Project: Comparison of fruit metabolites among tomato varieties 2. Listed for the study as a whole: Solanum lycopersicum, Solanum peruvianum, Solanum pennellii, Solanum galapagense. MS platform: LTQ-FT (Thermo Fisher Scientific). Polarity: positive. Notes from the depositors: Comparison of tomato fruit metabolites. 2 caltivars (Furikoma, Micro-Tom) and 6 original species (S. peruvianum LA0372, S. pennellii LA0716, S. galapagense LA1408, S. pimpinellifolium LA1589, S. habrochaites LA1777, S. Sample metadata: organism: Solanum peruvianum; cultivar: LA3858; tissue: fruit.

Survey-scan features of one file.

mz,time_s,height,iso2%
1120.536,1391,2.0e4,-
1034.553,1391,1.4e4,-
578.405,1391,1.2e4,-
540.603,1391,1.1e4,-
379.038,1393,5.5e4,-
377.042,1393,5.1e4,-
143.118,1393,1.2e4,-
266.233,1395,3.3e4,-
1093.236,1395,2.0e4,-
195.088,1395,1.1e4,-
235.178,1397,2.5e4,-
381.036,1397,2.3e4,-
1093.487,1397,2.0e4,-
609.270,1398,6.4e4,-
142.098,1400,5.8e4,-
235.183,1400,2.6e4,-
198.185,1400,1.6e4,-
540.938,1402,9.0e3,-
377.041,1403,6.1e4,-
378.039,1403,2.6e4,-
473.144,1403,2.0e4,-
624.208,1403,1.6e4,-
610.212,1403,9.3e3,-
330.133,1405,5.2e4,-
357.118,1405,2.0e4,-
521.173,1405,1.1e4,-
551.352,1405,9.7e3,-
541.281,1407,2.4e4,-
538.192,1407,1.7e4,-
379.038,1408,5.7e4,-
521.158,1408,1.4e4,-
195.088,1408,1.3e4,-
938.407,1410,2.4e4,-
309.998,1410,1.6e4,-
540.939,1410,1.0e4,-
810.432,1410,9.7e3,-
236.114,1412,8.8e3,-
654.218,1413,2.7e4,-
249.206,1415,3.3e4,-
469.354,1417,2.7e4,-
207.159,1417,1.1e4,-
382.029,1419,1.3e4,-
610.302,1419,5.4e3,-
381.035,1421,1.8e4,-
143.118,1421,1.2e4,-
1119.691,1421,6.1e3,-
252.217,1421,5.4e3,-
142.097,1422,6.6e4,-
810.376,1422,1.5e4,-
1089.244,1424,5.7e4,-
1088.993,1424,2.4e4,-
684.229,1424,1.7e4,-
1495.765,1424,1.1e4,-
287.094,1424,9.5e3,-
624.207,1428,2.6e4,-
343.101,1428,2.4e4,-
375.972,1428,5.1e3,-
377.042,1431,5.0e4,-
519.150,1431,4.4e4,-
249.206,1431,3.0e4,-
294.264,1431,1.7e4,-
549.161,1431,1.4e4,-
1359.623,1433,1.8e4,-
457.155,1433,1.1e4,-
1102.658,1433,6.1e3,-
551.176,1435,6.4e4,-
266.233,1435,3.4e4,-
677.282,1435,2.0e4,-
224.186,1435,1.6e4,-
810.878,1435,1.1e4,-
811.379,1435,4.9e3,-
1371.619,1437,2.0e4,-
470.357,1437,9.8e3,-
378.056,1437,3.8e3,-
198.185,1439,1.4e4,-
654.218,1441,5.1e4,-
236.184,1441,4.9e4,-
541.281,1441,2.0e4,-
379.038,1444,5.8e4,-
608.202,1444,2.6e4,-
142.097,1446,6.4e4,-
377.042,1446,5.6e4,-
519.149,1446,3.0e4,-
195.088,1446,1.2e4,-
391.284,1446,1.1e4,-
521.165,1448,2.4e4,-
199.029,1448,9.0e3,-
1373.634,1449,2.8e4,-
236.114,1449,7.7e3,-
324.207,1449,7.5e3,-
380.041,1449,5.8e3,-
249.206,1451,3.3e4,-
1120.728,1451,1.6e4,-
239.212,1451,1.5e4,-
266.232,1453,3.4e4,-
659.259,1453,2.7e4,-
376.042,1453,2.4e4,-
938.405,1453,1.9e4,-
294.264,1456,1.2e4,-
236.184,1458,5.6e4,-
